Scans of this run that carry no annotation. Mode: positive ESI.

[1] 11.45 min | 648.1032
# VERY STRONG, >50%
648.108
# MEDIUM, 5-20%
438.291

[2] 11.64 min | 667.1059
# VERY STRONG, >50%
667.106
# MEDIUM, 5-20%
652.106

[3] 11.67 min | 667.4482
# VERY STRONG, >50%
667.449
# MEDIUM, 5-20%
475.284 / 651.451
# WEAK, <5%
652.097

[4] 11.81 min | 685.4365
# VERY STRONG, >50%
685.436
# WEAK, <5%
683.431

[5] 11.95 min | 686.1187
# VERY STRONG, >50%
686.117
# MEDIUM, 5-20%
683.442 / 559.525 / 671.454 / 670.774

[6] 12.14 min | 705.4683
# VERY STRONG, >50%
705.464
# MEDIUM, 5-20%
690.130 / 452.288 / 533.335 / 349.824 / 417.247

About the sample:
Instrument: maXis
This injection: run type: blank; method: maXis Impact, C18 RP-UHPLC, positive mode LC-MS/MS
Title: GFOP - Food - Plate4 fermented
Repository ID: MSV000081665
